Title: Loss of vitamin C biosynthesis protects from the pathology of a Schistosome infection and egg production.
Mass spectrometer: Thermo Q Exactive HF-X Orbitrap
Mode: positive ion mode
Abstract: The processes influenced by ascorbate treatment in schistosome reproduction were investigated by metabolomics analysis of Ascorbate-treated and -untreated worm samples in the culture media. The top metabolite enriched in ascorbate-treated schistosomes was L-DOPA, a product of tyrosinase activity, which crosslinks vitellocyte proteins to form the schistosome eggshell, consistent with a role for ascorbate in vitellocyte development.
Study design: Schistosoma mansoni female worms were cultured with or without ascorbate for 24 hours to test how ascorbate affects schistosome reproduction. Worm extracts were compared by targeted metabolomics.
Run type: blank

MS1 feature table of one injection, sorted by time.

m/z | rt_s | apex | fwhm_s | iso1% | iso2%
206.066 | 242 | 5.1e4 | 52 | - | -
174.920 | 242 | 5.0e4 | 8 | - | -
185.164 | 242 | 4.7e4 | 26 | - | -
160.060 | 242 | 3.5e4 | 55 | - | -
355.069 | 243 | 1.6e5 | 64 | - | -
185.092 | 243 | 4.2e4 | 27 | - | -
207.087 | 244 | 4.7e4 | 14 | - | -
634.450 | 244 | 4.1e4 | 16 | - | -
200.164 | 244 | 4.1e4 | 9 | - | -
155.117 | 244 | 4.1e4 | 17 | - | -
121.039 | 245 | 3.2e5 | 21 | - | -
134.120 | 245 | 1.6e5 | 16 | - | -
131.081 | 245 | 9.8e4 | 10 | - | -
206.117 | 245 | 7.4e4 | 12 | - | -
419.275 | 245 | 3.7e4 | 6 | - | -
126.066 | 245 | 3.6e4 | 16 | - | -
139.050 | 246 | 3.0e5 | 24 | - | -
451.292 | 246 | 1.3e5 | 35 | - | -
134.088 | 246 | 1.0e5 | 15 | - | -
137.065 | 246 | 5.8e4 | 22 | - | -
239.094 | 246 | 5.5e4 | 16 | - | -
138.091 | 246 | 5.5e4 | 12 | - | -
173.091 | 246 | 4.9e4 | 49 | - | -
121.065 | 246 | 4.3e4 | 16 | - | -
74.084 | 246 | 3.7e4 | 44 | - | -
167.081 | 246 | 3.6e4 | 19 | - | -
584.355 | 246 | 3.4e4 | 24 | - | -
134.121 | 248 | 1.3e5 | 13 | - | -
134.114 | 248 | 1.0e5 | 13 | - | -
233.149 | 248 | 1.0e5 | 16 | - | -
243.206 | 248 | 7.7e4 | 21 | - | -
134.122 | 248 | 6.1e4 | 17 | - | -
492.299 | 248 | 6.0e4 | 12 | - | -
146.925 | 249 | 5.2e4 | 7 | - | -
493.302 | 249 | 3.8e4 | 10 | - | -
182.190 | 249 | 3.6e4 | 24 | - | -
526.429 | 249 | 3.5e4 | 26 | - | -
450.289 | 250 | 4.4e5 | 48 | - | -
156.099 | 250 | 8.9e4 | 12 | - | -
172.115 | 250 | 6.7e4 | 22 | - | -
254.159 | 250 | 5.2e4 | 26 | - | -
313.175 | 250 | 5.1e4 | 23 | - | -
140.069 | 250 | 4.9e4 | 6 | - | -
209.153 | 250 | 4.7e4 | 33 | - | -
110.071 | 250 | 4.7e4 | 33 | - | -
107.060 | 250 | 4.1e4 | 54 | - | -
270.016 | 250 | 3.9e4 | 26 | - | -
678.476 | 250 | 3.9e4 | 7 | - | -
168.068 | 250 | 3.4e4 | 26 | - | -
116.107 | 251 | 1.9e5 | 17 | - | -
185.128 | 251 | 1.5e5 | 21 | - | -
157.133 | 251 | 6.7e4 | 9 | - | -
459.349 | 251 | 4.6e4 | 27 | - | -
199.107 | 251 | 4.4e4 | 27 | - | -
348.325 | 251 | 4.1e4 | 38 | - | -
239.138 | 251 | 3.6e4 | 6 | - | -
234.150 | 252 | 2.1e5 | 9 | - | -
210.109 | 252 | 9.3e4 | 10 | - | -
160.113 | 252 | 6.7e4 | 13 | - | -
365.206 | 252 | 5.7e4 | 9 | - | -
562.342 | 252 | 5.2e4 | 29 | - | -
188.128 | 252 | 5.0e4 | 19 | - | -
251.196 | 252 | 4.4e4 | 15 | - | -
232.061 | 253 | 1.7e5 | 16 | - | -
229.154 | 253 | 1.6e5 | 17 | - | -
170.117 | 253 | 9.3e4 | 16 | - | -
323.137 | 253 | 8.9e4 | 9 | - | -
515.167 | 253 | 8.0e4 | 7 | - | -
275.109 | 253 | 5.8e4 | 12 | - | -
233.154 | 253 | 5.5e4 | 9 | - | -
405.198 | 253 | 5.0e4 | 13 | - | -
388.126 | 253 | 4.8e4 | 37 | - | -
99.091 | 253 | 4.2e4 | 12 | - | -
194.081 | 253 | 4.1e4 | 31 | - | -
228.122 | 253 | 3.9e4 | 22 | - | -
266.865 | 253 | 3.8e4 | 16 | - | -
248.035 | 255 | 1.6e5 | 19 | - | -
115.063 | 255 | 5.9e4 | 16 | - | -
254.043 | 255 | 5.3e4 | 13 | - | -
137.071 | 255 | 3.4e4 | 13 | - | -
142.122 | 255 | 3.4e4 | 15 | - | -
126.102 | 256 | 6.9e4 | 22 | - | -
228.268 | 256 | 6.3e4 | 20 | - | -
200.893 | 256 | 5.6e4 | 8 | - | -
772.271 | 256 | 4.7e4 | 49 | - | -
476.304 | 256 | 3.8e4 | 12 | - | -
268.132 | 257 | 7.4e5 | 13 | 9 | -
112.087 | 257 | 6.5e5 | 50 | - | -
158.153 | 257 | 2.5e5 | 43 | - | -
136.048 | 257 | 2.1e5 | 16 | - | -
172.119 | 257 | 1.6e5 | 19 | - | -
232.153 | 257 | 1.5e5 | 17 | - | -
225.417 | 257 | 8.5e4 | 14 | - | -
193.002 | 257 | 7.5e4 | 9 | - | -
218.138 | 257 | 7.2e4 | 15 | - | -
130.122 | 257 | 7.0e4 | 15 | - | -
96.063 | 257 | 6.3e4 | 44 | - | -
212.100 | 257 | 5.6e4 | 17 | - | -
193.133 | 257 | 5.2e4 | 14 | - | -
202.107 | 257 | 4.5e4 | 16 | - | -
270.147 | 257 | 3.7e4 | 27 | - | -
283.174 | 257 | 3.5e4 | 16 | - | -
152.022 | 258 | 2.0e5 | 14 | - | -
88.039 | 258 | 1.7e5 | 12 | - | -
213.123 | 258 | 1.7e5 | 42 | - | -
125.107 | 258 | 1.1e5 | 55 | - | -
184.144 | 258 | 5.7e4 | 31 | - | -
354.119 | 258 | 3.6e4 | 10 | - | -
246.169 | 258 | 3.4e4 | 7 | - | -
145.133 | 259 | 1.3e5 | 15 | - | -
227.124 | 259 | 1.1e5 | 8 | - | -
116.052 | 259 | 4.1e4 | 20 | - | -
121.064 | 259 | 4.0e4 | 35 | - | -
114.044 | 260 | 6.3e4 | 12 | - | -
452.320 | 260 | 5.2e4 | 42 | - | -
114.069 | 262 | 1.1e5 | 12 | - | -
232.144 | 262 | 1.0e5 | 37 | - | -
212.102 | 262 | 5.2e4 | 9 | - | -
83.046 | 262 | 4.5e4 | 16 | - | -
142.086 | 262 | 3.4e4 | 45 | - | -
141.065 | 263 | 4.8e4 | 62 | - | -
356.069 | 263 | 4.3e4 | 30 | - | -
209.103 | 264 | 1.3e5 | 21 | - | -
188.092 | 264 | 4.9e4 | 38 | - | -
207.124 | 264 | 4.5e4 | 14 | - | -
159.027 | 265 | 2.6e5 | 26 | - | -
78.956 | 266 | 3.5e5 | 51 | - | -
138.054 | 266 | 6.1e4 | 30 | - | -
136.086 | 266 | 5.3e4 | 29 | - | -
168.946 | 266 | 4.6e4 | 38 | - | -
421.172 | 266 | 3.8e4 | 15 | - | -
301.329 | 266 | 3.8e4 | 13 | - | -
115.086 | 267 | 1.8e5 | 14 | - | -
198.160 | 267 | 4.5e4 | 52 | - | -
115.123 | 269 | 7.0e4 | 28 | - | -
128.953 | 270 | 8.1e5 | 30 | - | -
175.090 | 270 | 4.5e4 | 14 | - | -
212.101 | 270 | 4.3e4 | 22 | - | -
205.998 | 270 | 3.8e4 | 7 | - | -
165.050 | 271 | 8.3e5 | 12 | - | -
198.087 | 271 | 7.0e4 | 34 | - | -
175.107 | 271 | 4.0e4 | 26 | - | -
722.506 | 271 | 3.7e4 | 34 | - | -
236.072 | 271 | 3.6e4 | 17 | - | -
136.112 | 271 | 3.6e4 | 9 | - | -
144.927 | 272 | 8.3e5 | 49 | - | -
124.039 | 272 | 2.6e5 | 16 | - | -
189.123 | 272 | 1.4e5 | 14 | - | -
210.191 | 272 | 6.3e4 | 13 | - | -
405.198 | 272 | 3.9e4 | 7 | - | -
160.901 | 273 | 4.4e5 | 50 | - | -
106.086 | 273 | 2.5e5 | 22 | - | -
215.138 | 273 | 1.6e5 | 10 | 12 | -
300.325 | 273 | 1.1e5 | 41 | - | -
254.140 | 273 | 9.9e4 | 21 | - | -
218.138 | 273 | 6.9e4 | 8 | - | -
310.165 | 273 | 5.5e4 | 22 | - | -
215.102 | 273 | 5.1e4 | 16 | - | -
200.034 | 273 | 4.3e4 | 10 | - | -
136.075 | 273 | 3.4e4 | 16 | - | -
197.000 | 274 | 2.2e5 | 5 | - | -
126.102 | 274 | 6.4e4 | 21 | - | -
316.079 | 274 | 5.9e4 | 23 | - | -
196.003 | 274 | 5.4e4 | 8 | - | -
217.104 | 274 | 5.3e4 | 23 | - | -
181.028 | 275 | 9.4e5 | 14 | - | -
232.115 | 275 | 1.1e5 | 21 | - | -
120.065 | 275 | 9.4e4 | 23 | - | -
162.899 | 275 | 5.9e4 | 49 | - | -
118.065 | 277 | 7.0e4 | 50 | - | -
604.353 | 277 | 3.6e4 | 16 | - | -
175.001 | 278 | 1.6e5 | 27 | - | -
76.039 | 278 | 1.3e5 | 37 | - | -
257.147 | 278 | 5.5e4 | 19 | - | -
192.123 | 278 | 5.1e4 | 20 | - | -
128.126 | 278 | 4.3e4 | 14 | - | -
194.081 | 278 | 4.1e4 | 22 | - | -
132.987 | 279 | 2.8e5 | 12 | - | -
146.117 | 279 | 7.5e4 | 12 | - | -
73.076 | 279 | 5.6e4 | 28 | - | -
306.857 | 279 | 4.0e4 | 7 | - | -
210.127 | 280 | 1.2e5 | 10 | 20 | -
109.076 | 280 | 1.2e5 | 48 | - | -
101.107 | 280 | 8.8e4 | 23 | - | -
148.961 | 280 | 7.9e4 | 13 | - | -
584.355 | 280 | 3.8e4 | 14 | - | -
111.091 | 281 | 5.0e5 | 33 | - | -
404.176 | 281 | 3.8e4 | 19 | - | -
219.133 | 282 | 2.3e5 | 12 | - | -
94.929 | 282 | 1.4e5 | 56 | - | -
161.164 | 282 | 1.0e5 | 14 | - | -
239.148 | 282 | 4.6e4 | 19 | - | -
297.082 | 282 | 4.3e4 | 6 | - | -
184.920 | 284 | 6.4e4 | 21 | - | -
403.179 | 284 | 4.9e4 | 58 | - | -
210.142 | 284 | 4.8e4 | 17 | - | -
151.096 | 284 | 3.4e4 | 33 | - | -
250.891 | 285 | 5.8e4 | 12 | - | -
210.189 | 285 | 5.2e4 | 27 | - | -
422.258 | 285 | 4.4e4 | 33 | - | -
